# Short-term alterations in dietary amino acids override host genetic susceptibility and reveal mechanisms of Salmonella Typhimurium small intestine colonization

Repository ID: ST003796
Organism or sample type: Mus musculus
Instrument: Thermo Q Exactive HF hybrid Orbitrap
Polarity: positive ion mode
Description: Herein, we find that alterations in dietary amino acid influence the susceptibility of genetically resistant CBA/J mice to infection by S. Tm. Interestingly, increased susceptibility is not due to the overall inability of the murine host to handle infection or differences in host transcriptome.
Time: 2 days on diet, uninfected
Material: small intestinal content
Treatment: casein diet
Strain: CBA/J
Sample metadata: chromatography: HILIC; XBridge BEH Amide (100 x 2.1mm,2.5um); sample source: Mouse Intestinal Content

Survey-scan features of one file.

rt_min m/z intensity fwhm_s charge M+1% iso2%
0.03 74.0964 3.7e6 2 - - -
0.04 92.0372 6.5e5 3 - - -
0.04 74.0964 3.7e6 2 - - -
0.05 102.1278 6.6e5 6 - - -
0.06 92.0372 6.7e5 3 - - -
0.11 74.0964 3.7e6 4 - - -
0.11 102.1279 6.2e5 1 - - -
0.14 92.0372 6.6e5 4 - - -
0.18 74.0964 3.8e6 1 - - -
0.18 102.1278 6.6e5 3 - - -
0.19 74.0964 3.6e6 1 - - -
0.20 74.0964 3.6e6 1 - - -
0.22 74.0964 3.6e6 2 - - -
0.23 74.0964 3.6e6 1 - - -
0.24 102.1279 6.3e5 2 - - -
0.25 74.0964 3.7e6 2 - - -
0.26 92.0372 6.7e5 3 - - -
0.26 102.1278 6.7e5 4 - - -
0.30 74.0964 3.7e6 1 - - -
0.30 102.1278 6.6e5 4 - - -
0.31 74.0963 3.6e6 2 - - -
0.32 92.0372 6.7e5 3 - - -
0.34 92.0372 6.7e5 1 - - -
0.35 74.0964 3.5e6 1 - - -
0.35 74.0964 3.7e6 6 - - -
0.37 102.1278 6.6e5 3 - - -
0.38 74.0964 3.7e6 3 - - -
0.39 92.0372 6.4e5 1 - - -
0.41 74.0964 3.5e6 1 - - -
0.41 102.1279 6.3e5 2 - - -
0.41 92.0372 6.0e5 1 - - -
0.42 74.0964 3.6e6 4 - - -
0.46 92.0372 5.8e5 2 - - -
0.48 92.0372 7.0e5 1 - - -
0.49 74.0964 3.6e6 3 - - -
0.53 74.0964 3.8e6 1 - - -
0.54 92.0372 6.8e5 4 - - -
0.57 92.0372 6.7e5 2 - - -
0.58 74.0964 3.7e6 3 - - -
0.59 74.0964 3.5e6 1 - - -
0.60 74.0964 3.6e6 1 - - -
0.61 74.0964 3.5e6 1 - - -
0.63 102.1279 6.3e5 2 - - -
0.63 74.0964 3.6e6 2 - - -
0.64 102.1278 6.8e5 2 - - -
0.65 92.0372 6.6e5 3 - - -
0.65 74.0964 3.6e6 1 - - -
0.66 102.1278 6.4e5 2 - - -
0.66 92.0373 6.4e5 2 - - -
0.67 74.0964 3.6e6 2 - - -
0.70 102.1278 6.5e5 2 - - -
0.71 74.0964 3.6e6 3 - - -
0.72 74.0964 3.6e6 4 - - -
0.74 102.1279 6.2e5 2 - - -
0.76 74.0964 3.4e6 1 - - -
0.78 74.0964 3.5e6 3 - - -
0.79 74.0964 3.5e6 1 - - -
0.81 102.1278 6.5e5 2 - - -
0.81 92.0372 6.9e5 4 - - -
0.82 74.0964 3.6e6 3 - - -
0.86 74.0964 3.5e6 3 - - -
0.86 74.0964 3.4e6 1 - - -
0.88 74.0964 3.5e6 1 - - -
0.89 74.0964 3.6e6 2 - - -
0.92 74.0964 3.6e6 3 - - -
0.92 102.1278 6.5e5 2 - - -
0.92 74.0964 3.4e6 1 - - -
0.93 92.0372 6.5e5 3 - - -
0.97 92.0372 6.5e5 3 - - -
0.99 74.0964 3.6e6 5 - - -
1.03 74.0964 3.5e6 2 - - -
1.04 74.0964 3.5e6 1 - - -
1.06 74.0964 3.5e6 2 - - -
1.06 74.0964 3.6e6 1 - - -
1.09 74.0964 3.5e6 2 - - -
1.09 102.1278 6.5e5 8 - - -
1.10 74.0964 3.5e6 1 - - -
1.11 92.0372 6.7e5 11 - - -
1.12 74.0964 3.6e6 1 - - -
1.13 74.0964 3.4e6 1 - - -
1.15 74.0964 3.5e6 1 - - -
1.15 102.1278 6.4e5 1 - - -
1.16 74.0964 3.5e6 2 - - -
1.17 92.0372 6.2e5 2 - - -
1.20 74.0964 3.4e6 21 - - -
1.22 406.2434 1.2e6 7 - - -
1.22 480.2802 8.3e5 6 1 23 -
1.22 448.2903 7.6e5 4 1 27 -
1.23 464.2853 5.6e5 8 - - -
1.23 390.2484 6.5e5 7 1 20 -
1.24 452.2488 3.5e6 5 1 20 3
1.24 403.2325 2.4e6 4 1 20 -
1.24 363.2204 8.5e5 5 - - -
1.26 526.2857 6.9e5 5 1 25 -
1.26 436.2540 2.7e6 6 1 20 -
1.26 492.2802 1.1e6 7 1 24 -
1.26 346.2223 9.9e5 6 - - -
1.26 418.2433 9.0e5 7 1 21 -
1.26 420.2227 6.5e5 9 - - -
1.27 304.1753 1.2e6 6 - - -
1.27 434.2383 1.1e6 7 - - -
1.27 494.2958 9.6e5 7 1 24 -
1.27 350.2172 8.9e5 6 1 16 -
1.27 288.1804 7.8e5 6 - - -
1.27 248.1493 7.5e5 4 - - -
1.27 476.2853 7.4e5 6 - - -
1.27 349.2735 6.8e5 8 - - -
1.27 404.2277 6.6e5 12 1 26 -
1.27 554.1758 6.3e5 4 1 41 -
1.27 462.2695 5.9e5 9 1 21 -
1.27 564.3014 4.8e5 7 1 36 -
1.27 420.2589 1.4e6 7 1 21 -
1.27 364.1964 1.2e6 6 1 16 -
1.27 510.2909 1.1e6 6 1 24 -
1.27 566.3170 6.1e5 7 - - -
1.27 550.3221 5.9e5 7 1 28 -
1.27 323.1894 5.6e5 4 - - -
1.27 293.2110 4.8e5 6 - - -
1.27 367.2842 2.0e6 4 1 25 -
1.27 478.2646 6.9e5 7 - - -
1.27 195.1380 5.9e5 11 - - -
1.27 438.2333 5.1e5 5 - - -
1.27 404.2642 4.8e5 6 - - -
1.28 330.2637 8.2e5 5 1 22 -
1.28 297.2424 7.4e5 6 1 20 -
1.28 374.2172 6.3e5 6 - - -
1.28 302.1961 4.9e5 8 - - -
1.28 354.3364 4.8e5 5 - - -
1.28 322.1859 3.7e6 4 - - -
1.28 306.3002 3.1e6 4 1 21 -
1.28 448.2540 1.4e6 6 - - -
1.28 113.0596 1.3e6 6 - - -
1.28 508.2753 9.7e5 6 - - -
1.28 482.2595 8.3e5 5 - - -
1.28 158.1540 6.5e5 4 - - -
1.28 458.3474 5.0e5 4 - - -
1.28 490.2645 4.9e5 6 - - -
1.29 408.2227 3.4e6 5 1 20 -
1.29 404.2067 3.1e6 4 1 25 17
1.29 380.2277 3.0e6 6 1 18 -
1.29 289.2736 2.9e6 4 1 20 -
1.29 97.0650 2.9e6 10 - - -
1.29 350.3263 2.7e6 4 1 21 -
1.29 306.1910 1.8e6 5 1 13 -
1.29 111.0804 1.7e6 7 - - -
1.29 396.2227 1.5e6 4 1 18 -
1.29 295.2267 1.4e6 6 1 18 -
1.29 432.2379 9.8e5 5 - - -
1.29 171.1016 7.5e5 6 - - -
1.29 506.2960 7.3e5 7 1 24 -
1.29 432.2590 7.2e5 7 - - -
1.29 333.2997 7.2e5 4 1 21 -
1.29 502.3736 6.5e5 4 - - -
1.29 360.2015 6.2e5 8 - - -
1.29 520.2753 5.3e5 6 - - -
1.29 279.2318 5.1e5 6 - - -
1.29 470.2595 5.0e5 4 - - -
1.29 620.3640 4.6e5 4 1 40 -
1.29 318.1911 3.7e6 5 1 16 -
1.29 392.2277 2.9e6 6 1 20 -
1.29 387.1800 2.0e6 5 1 26 -
1.29 315.1337 1.9e6 4 1 19 -
1.29 99.0442 1.4e6 8 - - -
1.29 95.0858 1.2e6 10 - - -
1.29 376.1965 9.5e5 7 1 18 -
1.29 198.1853 8.9e5 4 - - -
1.29 137.0962 8.5e5 9 - - -
1.29 422.2382 8.4e5 8 - - -
1.29 141.0910 7.8e5 11 - - -
1.29 255.1590 7.4e5 7 - - -
1.29 450.2332 7.1e5 6 - - -
1.29 410.2380 6.9e5 12 - - -
1.29 271.1539 6.7e5 7 - - -
1.29 109.1011 6.5e5 13 - - -
1.29 332.2793 6.1e5 4 - - -
1.29 295.1904 5.5e5 6 - - -
1.29 311.1851 5.4e5 7 - - -
1.29 434.2747 5.0e5 9 - - -
1.30 364.2327 1.4e6 10 1 17 -
1.30 454.2645 1.3e6 5 1 25 -
1.30 466.2646 1.3e6 6 1 22 -
1.30 464.2490 8.8e5 7 - - -
1.30 590.4262 8.8e5 4 1 34 -
1.30 390.2120 8.5e5 8 - - -
1.30 408.2590 6.1e5 7 - - -
1.30 478.3009 5.2e5 7 - - -
1.30 283.1539 4.7e5 6 - - -
1.30 348.2015 1.3e6 7 1 15 -
1.30 634.4523 8.9e5 4 - - -
1.30 101.0598 8.2e5 11 - - -
1.30 546.4000 7.9e5 5 1 29 -
1.30 522.2909 7.9e5 6 1 27 -
1.30 121.1011 6.9e5 12 - - -
1.30 438.2696 6.9e5 7 - - -
1.30 647.2345 5.3e5 5 1 36 -
1.30 313.2372 5.0e5 6 - - -
1.31 277.2162 7.7e5 6 - - -
1.31 153.0910 7.0e5 9 - - -
1.31 279.0933 7.1e5 4 - - -
1.31 678.4784 6.9e5 5 1 39 -
1.31 109.0647 5.6e5 10 - - -
1.31 722.5047 5.5e5 4 1 39 -
1.31 394.2071 5.0e5 8 - - -
1.32 246.1700 5.6e5 5 - - -
1.32 350.1808 4.7e5 9 - - -
1.32 157.0860 5.1e5 9 - - -
1.32 127.0753 4.8e5 7 - - -
1.32 167.1067 4.7e5 8 - - -
1.33 376.2328 1.3e6 7 - - -
1.33 229.1992 8.4e5 6 - - -
1.33 607.3491 7.6e5 5 1 33 -
1.33 332.2066 5.7e5 9 - - -
1.33 272.1492 5.3e5 5 - - -
1.33 293.1957 5.2e5 4 - - -
1.33 394.2433 5.1e5 12 - - -
1.33 213.1122 4.8e5 8 - - -
1.33 450.2695 1.3e6 6 - - -
1.33 274.1648 1.3e6 5 1 14 -
1.33 320.2067 9.6e5 8 1 16 -
1.33 211.1329 9.6e5 7 1 15 -
1.34 214.1802 1.2e6 5 1 14 -
1.34 320.1703 6.4e5 7 - - -
1.34 609.3651 5.0e5 4 - - -
1.34 260.1492 9.5e5 5 - - -
1.36 200.1645 8.7e5 5 1 16 -
1.36 227.2005 6.8e5 6 - - -
1.36 391.2840 7.3e5 5 1 23 -
1.36 179.1067 6.2e5 11 - - -
1.36 204.1231 5.7e5 4 - - -
1.36 197.1173 4.7e5 9 - - -
1.37 563.2652 1.3e6 5 1 40 -
1.37 352.1964 8.5e5 7 - - -
1.37 139.0754 6.1e5 11 - - -
1.37 326.3780 1.4e6 4 1 23 -
1.37 227.1835 1.0e6 4 - - -
1.37 255.1228 6.7e5 4 - - -
1.37 884.5430 5.3e5 4 1 58 -
1.37 266.1725 7.0e5 4 - - -
1.38 181.1223 5.8e5 11 - - -
1.38 180.1019 5.1e5 5 - - -
1.38 123.0804 3.4e6 11 1 10 -
1.38 278.1598 2.9e6 4 1 14 -
1.38 115.0753 1.3e6 11 - - -
1.38 215.1279 7.3e5 6 - - -
1.38 133.0859 6.7e5 4 - - -
1.38 125.0597 4.6e5 11 - - -
1.39 151.0965 1.6e6 4 1 7 -
1.39 252.2169 1.0e6 4 - - -
1.39 332.3310 1.0e6 4 - - -
1.39 324.2015 1.0e6 5 1 14 -
1.39 484.2573 7.9e5 5 1 25 -
1.39 617.3309 5.1e5 4 1 43 -
1.39 337.2049 4.9e5 5 - - -
1.39 290.1597 3.8e6 4 1 13 -
1.39 292.1753 7.0e5 6 1 15 -
1.39 89.0601 5.3e5 4 - - -
1.39 249.1696 5.1e5 4 - - -
1.40 92.0372 7.8e5 24 - - -
1.40 352.2328 6.2e5 7 - - -
1.40 289.2484 5.3e5 4 - - -
1.40 597.3658 4.9e5 4 1 48 -
1.40 169.0860 2.1e6 7 1 11 -
1.40 304.2997 1.2e6 4 1 23 -
1.41 336.2015 3.0e6 5 - - -
1.41 262.1649 1.3e6 4 1 13 -
1.41 216.1959 6.9e5 4 1 17 -
1.41 245.1383 6.7e5 4 1 19 -
1.41 199.1693 6.1e5 8 - - -
1.41 348.2743 5.7e5 4 - - -
1.41 227.1278 1.2e6 4 1 14 -
1.41 212.1645 1.0e6 4 1 15 -
1.41 230.1751 7.8e5 4 1 15 -
1.41 338.3415 6.8e5 7 - - -
1.41 155.1067 5.5e5 13 - - -
1.41 183.1017 1.2e6 6 - - -
1.41 172.1332 1.2e6 5 - - -
1.41 290.1960 5.5e5 4 - - -
1.41 186.1489 4.6e5 4 - - -
1.42 309.2270 2.7e6 4 1 15 -
1.42 326.2535 1.0e6 4 - - -
1.44 463.1837 1.1e6 4 1 22 -
1.44 216.1595 5.7e5 4 1 16 -
1.44 284.3311 4.8e5 4 - - -
1.44 198.1489 9.8e5 4 1 16 -
1.44 361.3138 8.3e5 4 - - -
1.44 177.0545 6.3e5 4 - - -
1.44 357.2745 5.0e5 4 - - -
1.45 411.1913 2.2e6 4 1 26 4
1.46 655.2760 6.0e5 5 1 42 -
1.46 318.2791 5.8e5 3 1 22 -
1.46 354.3365 1.5e6 4 1 25 -
1.47 295.2115 7.1e5 4 - - -
1.48 392.2099 1.7e6 4 1 20 -
1.48 695.3073 5.4e5 4 1 53 -
1.48 466.3527 4.8e5 6 1 34 -
1.48 217.1799 4.8e5 5 - - -
1.48 359.1885 6.6e5 4 1 20 15
1.49 214.2530 1.3e6 3 1 15 -
1.49 277.2162 6.9e5 5 1 20 -
1.49 230.2479 9.0e5 3 1 16 -
1.50 279.2318 1.8e6 5 - - -
1.50 181.0261 5.8e5 2 - - -
1.51 356.3521 3.2e6 3 1 22 -
1.51 237.1696 1.9e6 3 1 14 -
1.51 532.3303 8.2e5 4 1 30 -
1.51 467.3131 5.3e5 4 1 30 -
1.51 449.3024 4.7e5 3 1 32 -
1.51 264.0536 9.5e5 3 1 11 -
1.51 320.2946 6.4e5 3 1 23 -
1.51 430.3890 5.3e5 4 - - -
1.51 193.1435 7.0e5 3 - - -
1.52 370.3312 1.4e6 5 1 33 -
1.52 281.1958 4.7e5 3 - - -
1.53 562.3406 2.7e6 3 - - -
1.53 468.2625 2.1e6 4 1 22 -
1.53 482.3472 1.5e6 4 - - -
1.53 383.3305 5.3e5 4 - - -
1.53 642.4209 5.1e5 4 1 44 -
1.53 498.3786 2.2e6 3 1 40 -
1.53 401.3412 5.6e5 4 - - -
1.53 640.4413 5.4e5 3 - - -
1.53 561.3787 5.1e5 4 - - -
1.54 426.3210 2.9e6 3 1 24 -
1.54 598.4322 2.0e6 3 - - -
1.54 526.2927 1.4e6 3 1 38 -
1.54 170.1175 1.0e6 4 - - -
1.54 300.2896 1.0e6 3 - - -
1.54 334.2739 7.0e5 4 1 26 -
1.54 385.3462 6.8e5 3 - - -
1.54 368.4249 6.2e5 8 - - -
1.54 353.2683 5.5e5 4 - - -
1.54 375.1927 5.3e5 4 - - -
1.54 532.2936 5.2e5 2 - - -
1.54 428.2100 4.7e5 2 - - -
1.54 501.3353 4.7e5 3 - - -
1.54 534.3457 3.9e6 3 1 35 6
1.54 86.8232 2.8e6 3 - - -
1.54 358.3676 2.4e6 4 1 27 -
1.54 510.3555 2.3e6 4 1 33 -
1.54 146.9803 2.2e6 3 - - -
1.54 546.3557 2.0e6 4 - - -
1.54 436.3783 1.9e6 3 1 33 -
1.54 517.3111 1.7e6 4 - - -
1.54 86.8240 1.4e6 4 - - -
1.54 518.3239 1.4e6 3 - - -
1.54 530.3143 1.0e6 3 1 32 -
1.54 346.2921 1.0e6 3 - - -
1.54 612.4104 1.0e6 3 1 37 -
1.54 348.9431 7.9e5 3 - - -
1.54 470.3838 7.8e5 4 1 47 -
1.54 377.2087 7.7e5 4 - - -
1.54 345.6648 7.6e5 3 2 42 -
1.54 557.3615 7.4e5 3 1 43 -
1.54 209.1384 7.1e5 3 - - -
1.54 375.3292 6.7e5 3 - - -
1.54 371.0696 6.4e5 2 - - -
1.54 348.2882 6.2e5 2 - - -
1.54 430.3163 5.6e5 4 - - -
1.54 103.9556 5.3e5 3 - - -
1.54 124.0828 5.2e5 4 - - -
1.54 165.0911 5.2e5 4 - - -
1.54 485.2873 5.1e5 2 - - -
1.54 285.2059 5.0e5 4 - - -
1.54 87.0740 4.9e5 4 - - -
1.54 433.2254 4.9e5 3 - - -
1.54 400.2807 4.7e5 4 - - -
1.54 483.3509 4.7e5 5 - - -
1.55 517.3212 1.9e6 2 - - -
1.55 484.3632 1.7e6 4 1 36 -
1.55 454.2925 1.3e6 4 - - -
1.55 468.3682 8.9e5 3 1 36 -
1.55 591.3175 8.6e5 4 - - -
1.55 508.3396 8.0e5 3 1 38 -
1.55 579.3902 7.9e5 3 1 55 -
1.55 272.2582 7.9e5 4 - - -
1.55 111.0915 7.1e5 3 - - -
1.55 543.3277 6.7e5 4 - - -
1.55 400.3419 6.3e5 2 - - -
1.55 571.3410 6.1e5 2 1 39 -
1.55 116.0705 5.7e5 16 - - -
1.55 439.3183 5.5e5 3 - - -
1.55 246.1522 4.9e5 2 - - -
1.55 502.2924 1.4e6 3 - - -
1.55 372.3472 1.1e6 4 1 30 -
1.55 184.0733 9.6e5 4 - - -
1.55 563.3440 8.9e5 3 - - -
1.55 599.4350 7.8e5 4 1 34 -
1.55 189.1485 7.6e5 3 - - -
1.55 88.0760 7.2e5 3 - - -
1.55 223.1540 6.8e5 5 - - -
1.55 640.4050 5.7e5 2 - - -
1.55 494.3240 2.3e6 4 1 27 -
1.55 595.4033 1.9e6 4 - - -
1.55 348.2965 1.8e6 3 - - -
1.55 593.3334 1.4e6 4 1 39 -
1.55 171.1379 1.1e6 3 - - -
1.55 546.3095 1.1e6 6 1 33 -
1.55 454.3525 1.0e6 3 - - -
1.55 548.3711 1.0e6 4 - - -
1.55 478.2925 8.6e5 4 1 29 -
